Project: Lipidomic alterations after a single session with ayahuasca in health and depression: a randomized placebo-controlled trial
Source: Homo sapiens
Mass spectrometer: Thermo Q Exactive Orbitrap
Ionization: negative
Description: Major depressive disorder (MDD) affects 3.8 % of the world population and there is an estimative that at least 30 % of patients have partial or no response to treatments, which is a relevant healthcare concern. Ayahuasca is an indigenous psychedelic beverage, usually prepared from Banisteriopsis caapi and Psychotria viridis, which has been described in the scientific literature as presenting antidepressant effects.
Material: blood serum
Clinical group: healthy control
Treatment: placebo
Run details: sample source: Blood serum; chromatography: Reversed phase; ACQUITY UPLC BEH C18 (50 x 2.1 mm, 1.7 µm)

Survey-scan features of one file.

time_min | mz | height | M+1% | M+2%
7.11 | 393.278 | 3.5e5 | 19 | 31
7.11 | 146.960 | 1.6e5 | - | -
7.11 | 403.306 | 1.0e5 | - | -
7.12 | 141.011 | 2.6e5 | - | -
7.12 | 227.092 | 8.4e4 | - | -
7.12 | 531.284 | 8.0e4 | - | -
7.12 | 234.929 | 7.5e4 | - | -
7.13 | 283.192 | 8.2e4 | - | -
7.13 | 381.337 | 6.9e4 | - | -
7.14 | 465.342 | 1.8e5 | - | -
7.14 | 189.007 | 8.3e4 | - | -
7.15 | 361.012 | 9.2e4 | - | -
7.15 | 330.947 | 9.1e4 | - | -
7.15 | 225.150 | 7.8e4 | - | -
7.16 | 136.863 | 1.0e5 | - | -
7.16 | 431.229 | 8.4e4 | - | -
7.16 | 157.035 | 7.3e4 | - | -
7.16 | 391.316 | 7.3e4 | - | -
7.16 | 183.033 | 6.9e4 | - | -
7.18 | 127.997 | 1.1e5 | - | -
7.19 | 216.989 | 1.3e5 | - | -
7.19 | 572.805 | 7.7e4 | - | -
7.19 | 225.113 | 7.6e4 | - | -
7.20 | 327.254 | 7.8e4 | - | -
7.20 | 171.066 | 7.3e4 | - | -
7.20 | 257.240 | 7.2e4 | - | -
7.20 | 403.197 | 7.2e4 | - | -
7.20 | 300.081 | 7.0e4 | - | -
7.21 | 221.067 | 8.0e4 | - | -
7.23 | 142.910 | 9.5e4 | - | -
7.23 | 336.952 | 8.1e4 | - | -
7.24 | 146.960 | 1.4e5 | - | -
7.24 | 221.182 | 7.4e4 | - | -
7.25 | 442.866 | 1.2e5 | - | -
7.25 | 331.176 | 9.5e4 | - | -
7.26 | 125.900 | 1.1e5 | - | -
7.26 | 424.856 | 7.5e4 | - | -
7.28 | 146.960 | 1.5e5 | - | -
7.29 | 217.017 | 1.2e5 | - | -
7.29 | 259.119 | 8.2e4 | - | -
